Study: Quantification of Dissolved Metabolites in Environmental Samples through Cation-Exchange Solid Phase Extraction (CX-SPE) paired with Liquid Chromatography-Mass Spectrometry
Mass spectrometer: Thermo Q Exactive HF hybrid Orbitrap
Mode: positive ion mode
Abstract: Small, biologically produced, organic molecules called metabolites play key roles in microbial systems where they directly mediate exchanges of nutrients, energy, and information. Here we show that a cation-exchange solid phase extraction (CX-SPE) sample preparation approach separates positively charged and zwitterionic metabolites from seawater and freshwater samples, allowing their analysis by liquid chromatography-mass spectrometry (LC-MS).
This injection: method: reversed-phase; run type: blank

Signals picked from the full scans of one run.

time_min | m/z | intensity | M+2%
0.62 | 102.034 | 1.2e7 | -
0.62 | 122.547 | 3.6e6 | -
0.62 | 223.988 | 1.0e6 | -
0.62 | 109.522 | 7.8e5 | -
0.63 | 214.090 | 1.2e8 | 5
0.63 | 147.031 | 7.3e7 | -
0.63 | 145.035 | 4.2e7 | -
0.63 | 118.065 | 2.3e7 | -
0.63 | 173.030 | 2.1e7 | -
0.63 | 158.027 | 7.2e6 | -
0.63 | 132.004 | 4.3e6 | -
0.63 | 141.001 | 4.1e6 | -
0.63 | 154.990 | 2.9e6 | -
0.63 | 113.964 | 9.0e5 | -
0.63 | 212.074 | 8.7e5 | -
0.63 | 215.089 | 7.2e5 | -
0.63 | 203.981 | 2.1e6 | -
0.63 | 201.986 | 2.0e6 | -
0.63 | 142.939 | 1.0e6 | -
0.63 | 391.284 | 1.0e6 | -
0.63 | 447.347 | 6.3e5 | -
0.64 | 167.013 | 4.1e6 | -
0.64 | 158.961 | 4.1e6 | -
0.64 | 125.986 | 2.5e6 | -
0.64 | 112.018 | 2.2e6 | -
0.64 | 303.884 | 1.3e6 | -
0.64 | 184.986 | 1.2e6 | -
0.64 | 139.988 | 1.0e6 | -
0.64 | 128.951 | 9.4e5 | -
0.64 | 186.956 | 8.8e5 | -
0.64 | 169.977 | 6.1e5 | -
0.64 | 195.013 | 5.9e5 | -
0.64 | 216.995 | 7.0e5 | -
0.64 | 276.904 | 6.1e5 | -
0.65 | 156.954 | 3.4e6 | -
0.65 | 164.921 | 1.5e6 | -
0.65 | 142.948 | 1.5e6 | -
0.65 | 290.919 | 1.4e6 | -
0.65 | 276.913 | 6.8e5 | -
0.66 | 151.035 | 3.0e6 | 14
0.66 | 164.930 | 2.1e6 | -
0.66 | 123.041 | 1.5e6 | -
0.66 | 144.963 | 9.5e5 | -
0.66 | 214.913 | 7.4e5 | -
0.66 | 282.900 | 5.9e5 | -
0.66 | 216.923 | 2.8e6 | -
0.66 | 292.929 | 1.6e6 | -
0.66 | 183.965 | 1.4e6 | -
0.66 | 148.926 | 1.1e6 | -
0.66 | 224.942 | 1.1e6 | -
0.66 | 218.920 | 8.8e5 | -
0.66 | 272.944 | 7.0e5 | -
0.66 | 352.898 | 6.4e5 | -
0.66 | 360.917 | 6.1e5 | -
0.67 | 226.951 | 9.7e6 | -
0.67 | 158.964 | 2.7e6 | -
0.67 | 200.953 | 2.5e6 | -
0.67 | 90.977 | 2.0e6 | -
0.67 | 236.072 | 1.9e6 | 5
0.67 | 362.926 | 1.5e6 | -
0.67 | 172.958 | 1.4e6 | -
0.67 | 294.939 | 1.1e6 | -
0.67 | 288.922 | 1.1e6 | -
0.67 | 220.935 | 1.1e6 | -
0.67 | 430.914 | 9.2e5 | -
0.67 | 170.962 | 7.9e5 | -
0.67 | 129.052 | 7.1e5 | -
0.67 | 308.933 | 6.1e5 | -
0.67 | 242.926 | 5.9e5 | -
0.67 | 243.942 | 4.1e6 | -
0.67 | 198.957 | 1.8e6 | -
0.67 | 311.929 | 9.9e5 | -
0.67 | 133.983 | 6.9e5 | -
0.67 | 396.907 | 5.9e5 | -
0.68 | 241.932 | 1.8e6 | -
0.68 | 260.932 | 1.8e6 | -
0.68 | 345.909 | 1.1e6 | -
0.68 | 175.954 | 1.0e6 | -
0.68 | 335.881 | 7.3e5 | -
0.68 | 420.858 | 6.9e5 | -
0.68 | 326.909 | 1.8e6 | -
0.68 | 342.913 | 1.5e6 | -
0.68 | 411.887 | 1.3e6 | -
0.68 | 427.891 | 1.2e6 | -
0.68 | 285.930 | 1.1e6 | -
0.68 | 496.865 | 7.9e5 | -
0.68 | 130.047 | 7.9e5 | -
0.68 | 174.011 | 7.6e5 | -
0.69 | 107.967 | 2.3e7 | -
0.69 | 447.877 | 1.1e7 | -
0.69 | 377.146 | 6.7e6 | -
0.69 | 532.855 | 6.4e6 | -
0.69 | 617.832 | 3.8e6 | -
0.69 | 702.810 | 2.0e6 | -
0.69 | 787.788 | 1.1e6 | -
0.69 | 356.883 | 9.0e5 | -
0.69 | 632.079 | 8.4e5 | -
0.69 | 872.765 | 7.2e5 | -
0.69 | 312.932 | 6.4e5 | -
0.69 | 370.908 | 6.0e5 | -
0.69 | 334.876 | 6.0e5 | -
0.69 | 249.898 | 5.9e5 | -
0.69 | 277.922 | 2.0e7 | -
0.69 | 362.899 | 1.7e7 | -
0.69 | 144.982 | 1.4e7 | 47
0.69 | 192.944 | 1.2e7 | -
0.69 | 293.896 | 2.6e6 | -
0.69 | 378.873 | 2.5e6 | -
0.69 | 462.123 | 2.4e6 | -
0.69 | 463.851 | 1.8e6 | -
0.69 | 123.941 | 1.7e6 | -
0.69 | 121.966 | 1.5e6 | -
0.69 | 547.101 | 1.5e6 | -
0.69 | 548.829 | 1.5e6 | -
0.69 | 441.860 | 1.1e6 | -
0.69 | 633.806 | 9.3e5 | -
0.69 | 376.142 | 8.4e5 | -
0.69 | 103.956 | 7.3e5 | -
0.69 | 397.909 | 7.0e5 | -
0.69 | 526.838 | 6.5e5 | -
0.69 | 123.965 | 6.1e5 | -
0.70 | 231.116 | 2.5e6 | 4
0.70 | 208.918 | 1.1e6 | -
0.70 | 271.905 | 6.3e5 | -
0.71 | 122.081 | 1.1e7 | -
0.71 | 372.190 | 7.3e6 | -
0.71 | 104.071 | 2.2e6 | -
0.71 | 275.991 | 1.1e6 | -
0.71 | 178.053 | 1.1e6 | -
0.71 | 371.187 | 9.5e5 | -
0.71 | 360.969 | 5.9e5 | -
0.71 | 106.087 | 1.5e7 | -
0.71 | 134.081 | 6.0e5 | -
0.72 | 150.112 | 4.3e6 | -
0.72 | 178.107 | 2.2e6 | -
0.72 | 116.071 | 1.6e6 | -
0.72 | 93.022 | 1.5e6 | -
0.72 | 202.107 | 7.7e5 | -
0.72 | 136.022 | 6.3e5 | -
0.72 | 118.086 | 6.8e6 | -
0.72 | 148.097 | 1.8e6 | 16
0.72 | 236.149 | 8.9e5 | -
0.72 | 259.147 | 8.3e5 | -
0.72 | 117.066 | 8.2e5 | -
0.72 | 99.056 | 7.8e5 | -
0.72 | 90.092 | 6.0e5 | -
0.73 | 188.092 | 4.0e6 | -
0.73 | 162.112 | 7.1e5 | -
0.73 | 171.113 | 6.5e5 | -
0.73 | 141.001 | 3.4e6 | -
0.74 | 100.076 | 1.8e6 | -
0.74 | 158.027 | 5.4e6 | -
0.74 | 98.985 | 1.3e6 | -
0.75 | 102.092 | 3.5e6 | -
0.75 | 114.092 | 7.3e5 | -
0.75 | 182.017 | 6.8e5 | -
0.75 | 215.093 | 1.1e7 | -
0.75 | 216.085 | 4.6e6 | -
0.76 | 204.033 | 1.3e6 | -
0.76 | 361.016 | 1.9e6 | -
0.76 | 187.006 | 7.6e5 | -
0.77 | 181.011 | 2.8e8 | -
0.77 | 102.034 | 1.2e6 | -
0.77 | 225.029 | 9.5e5 | -
0.77 | 199.975 | 9.1e5 | -
0.77 | 180.008 | 4.8e6 | -
0.77 | 184.003 | 4.1e6 | -
0.77 | 142.976 | 1.3e6 | -
0.78 | 104.107 | 2.4e7 | -
0.78 | 145.035 | 3.1e6 | 52
0.78 | 160.987 | 1.8e6 | -
0.78 | 158.003 | 1.4e6 | 5
0.78 | 173.030 | 8.6e5 | -
0.78 | 202.014 | 6.6e5 | -
0.78 | 120.024 | 2.6e6 | 56
0.78 | 143.040 | 2.2e6 | -
0.78 | 110.020 | 1.7e6 | -
0.78 | 116.107 | 1.2e6 | -
0.78 | 130.008 | 9.5e5 | -
0.78 | 102.013 | 6.0e5 | -
0.79 | 118.123 | 1.7e6 | -
0.79 | 127.073 | 8.7e5 | -
0.79 | 201.033 | 7.1e5 | -
0.80 | 112.062 | 1.2e6 | -
0.80 | 375.038 | 1.1e6 | -
0.81 | 141.047 | 1.3e6 | -
0.81 | 432.029 | 6.1e5 | -
0.82 | 353.056 | 3.9e7 | 1
0.82 | 352.059 | 1.1e6 | -
0.82 | 237.031 | 1.1e6 | -
0.82 | 225.523 | 8.3e5 | -
0.82 | 139.018 | 7.2e5 | -
0.83 | 124.040 | 6.4e5 | -
0.83 | 102.034 | 1.8e6 | -
0.83 | 150.014 | 1.1e6 | -
0.84 | 167.013 | 3.1e6 | -
0.84 | 154.990 | 1.9e6 | -
0.86 | 158.961 | 1.0e6 | -
0.88 | 205.089 | 1.7e6 | 4
0.88 | 259.148 | 9.0e5 | -
